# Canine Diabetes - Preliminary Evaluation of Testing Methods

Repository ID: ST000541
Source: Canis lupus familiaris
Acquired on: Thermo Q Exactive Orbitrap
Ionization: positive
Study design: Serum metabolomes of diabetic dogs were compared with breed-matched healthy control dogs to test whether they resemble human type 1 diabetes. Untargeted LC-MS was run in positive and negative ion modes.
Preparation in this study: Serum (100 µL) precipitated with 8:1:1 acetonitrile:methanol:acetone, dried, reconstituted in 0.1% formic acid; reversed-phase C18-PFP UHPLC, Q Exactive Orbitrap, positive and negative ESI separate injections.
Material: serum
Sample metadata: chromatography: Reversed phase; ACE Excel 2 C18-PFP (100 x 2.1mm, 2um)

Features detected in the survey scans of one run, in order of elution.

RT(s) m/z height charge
92 296.0844 8.2e5 1
92 176.9715 2.1e5 -
92 124.0505 6.3e5 -
92 135.9452 2.7e5 -
92 358.0549 2.6e5 1
92 149.0813 1.2e6 -
92 157.9736 2.4e5 -
92 517.1882 7.6e5 1
92 138.0549 1.9e5 -
93 100.0327 3.6e5 -
93 124.0630 3.0e5 -
93 539.1702 2.1e5 1
93 169.0604 3.8e5 1
93 266.0739 3.3e5 1
93 487.1773 2.9e5 1
94 116.5282 1.8e5 -
94 86.0964 1.7e5 -
94 128.0191 4.3e5 -
96 111.0916 6.1e5 1
97 123.5178 2.8e5 -
97 135.0257 2.1e5 -
97 126.0204 2.0e5 -
97 131.0337 7.5e5 1
99 129.0547 3.4e5 -
99 155.0812 4.3e5 1
101 172.0399 9.9e5 -
101 103.0501 2.6e5 -
102 195.1157 3.8e5 1
102 171.9915 3.5e5 -
102 83.0216 2.0e5 -
102 86.0600 2.8e5 -
102 160.0965 1.7e5 -
102 130.0336 3.1e5 -
102 120.0654 3.2e5 -
102 184.0577 2.3e5 -
104 188.1277 1.7e5 -
105 258.1078 2.5e5 -
106 208.0632 6.5e5 -
106 230.0451 1.7e5 -
106 259.0917 3.7e5 1
106 229.9740 3.7e5 1
106 111.5311 3.4e5 -
106 214.0017 2.5e5 -
106 125.5285 2.2e5 -
106 114.0207 1.8e5 -
106 143.5390 4.3e5 -
106 84.0443 4.2e5 -
106 109.0284 3.7e5 -
106 100.0231 3.4e5 -
106 232.0122 2.8e5 -
106 146.0415 2.6e5 -
106 145.1332 2.3e5 -
106 134.9867 2.0e5 -
106 178.5414 1.7e5 -
106 123.0258 3.7e5 -
106 120.5363 2.8e5 -
106 185.0302 1.8e5 -
107 226.0791 3.3e5 1
107 270.9993 2.7e5 -
107 190.0818 2.4e5 -
107 142.0973 1.0e6 1
107 84.9596 9.8e5 -
108 89.0597 1.9e5 -
109 118.9425 1.0e6 1
109 105.0032 1.9e5 -
110 99.0032 2.6e5 -
110 168.0651 1.1e6 1
110 130.9652 5.3e5 -
110 115.0284 2.6e5 -
111 150.0543 1.9e5 -
111 177.1229 2.3e5 -
111 154.0472 1.2e6 -
111 136.9530 8.9e5 -
112 148.9758 7.5e5 -
112 175.0233 1.9e5 -
112 210.0603 5.2e5 1
112 129.0180 4.3e5 -
112 145.5125 3.8e5 -
112 147.0285 2.6e5 -
112 116.9661 4.3e5 -
112 126.9980 2.9e5 -
112 215.0156 2.5e5 -
112 164.9478 1.8e5 -
113 147.0760 2.2e5 -
113 121.0719 2.1e5 -
114 188.1277 4.1e5 1
114 172.9425 1.7e5 -
114 120.9807 7.1e5 -
114 125.0025 1.9e5 -
114 195.9583 1.8e5 -
115 170.0478 2.6e5 -
115 135.0108 2.0e5 -
115 175.1073 2.9e5 -
117 109.0759 2.2e5 -
117 128.0704 8.9e5 1
117 183.0509 2.6e5 -
117 273.0835 9.9e5 1
117 175.0018 3.6e5 -
117 138.0427 8.2e5 -
117 205.0014 5.5e5 -
118 152.0703 4.3e5 1
118 191.0126 3.4e5 -
118 118.5257 3.5e5 -
118 122.5139 1.8e5 -
118 256.9625 1.8e5 -
118 165.0134 3.9e5 -
118 183.1073 1.8e5 -
118 140.0227 1.1e6 -
118 239.0106 4.2e5 1
118 188.0293 3.5e5 -
118 91.5097 2.9e5 -
118 200.0225 2.4e5 -
118 227.0394 1.9e5 1
119 229.0281 1.0e6 -
119 174.9684 5.3e5 -
119 182.0120 4.3e5 -
119 199.0272 3.4e5 -
119 266.9970 3.2e5 -
119 249.0340 2.8e5 -
119 271.0158 2.5e5 -
119 258.9894 1.9e5 -
119 264.9991 1.9e5 1
119 156.9578 1.8e5 -
119 158.9962 1.0e6 -
119 85.0284 8.9e5 -
119 195.9889 2.9e5 -
119 151.0330 2.3e5 -
119 215.9949 2.3e5 -
119 289.0223 2.2e5 -
119 131.5192 1.1e6 -
119 142.5255 1.0e6 -
119 177.0066 4.4e5 -
119 173.0481 4.0e5 -
119 140.9856 3.9e5 -
119 110.0220 3.7e5 -
119 101.0167 1.7e5 -
119 340.9831 1.7e5 -
119 182.9765 3.9e5 -
119 257.9812 3.8e5 -
119 80.0015 2.0e5 -
119 163.0179 1.8e5 -
120 121.5300 2.7e5 -
120 112.0230 1.3e6 -
121 176.1390 2.3e5 -
121 174.0359 2.2e5 -
121 113.0708 7.3e5 1
121 135.0526 2.6e5 -
122 123.0201 4.2e5 -
122 161.0236 3.0e5 -
122 245.0326 3.2e5 -
122 132.0254 1.4e6 -
122 143.5333 2.8e5 -
122 175.0436 6.2e5 2
123 192.0684 3.0e5 -
123 195.0240 2.2e5 -
123 184.9921 3.4e5 -
124 184.0276 3.3e5 -
124 207.0170 7.2e5 -
124 226.0815 3.5e5 -
124 271.0283 3.0e5 1
124 294.0568 2.6e5 1
124 142.9383 2.2e5 -
124 208.0634 2.0e5 -
124 244.0084 1.9e5 -
124 253.0654 1.4e6 -
124 265.0586 8.9e5 1
124 357.0648 6.8e5 1
124 143.0012 6.5e5 -
124 218.9947 6.0e5 -
124 262.0125 5.8e5 -
124 124.5296 5.6e5 -
124 345.0142 5.2e5 1
124 178.0477 5.1e5 2
124 309.0257 4.2e5 1
124 366.0594 3.4e5 -
124 277.0760 2.3e5 -
124 205.9820 2.2e5 -
124 228.0747 2.2e5 -
124 261.0252 1.9e5 -
124 176.9840 1.7e5 -
125 161.0118 5.5e5 -
125 81.0093 3.4e5 -
125 200.0000 1.9e5 -
125 233.0593 1.4e6 -
125 367.0673 6.8e5 1
125 90.0149 5.0e5 -
125 203.0222 3.7e5 -
125 115.0223 3.3e5 -
125 275.0469 3.2e5 -
125 229.0381 3.1e5 -
125 246.0053 2.5e5 -
125 515.2087 1.1e6 1
125 337.1059 5.9e5 1
125 122.0810 3.0e5 -
125 335.1175 2.5e5 1
125 153.5463 2.3e5 -
125 158.0408 1.7e5 -
125 128.0704 6.1e5 -
125 124.9907 1.8e5 -
125 99.0202 7.9e5 -
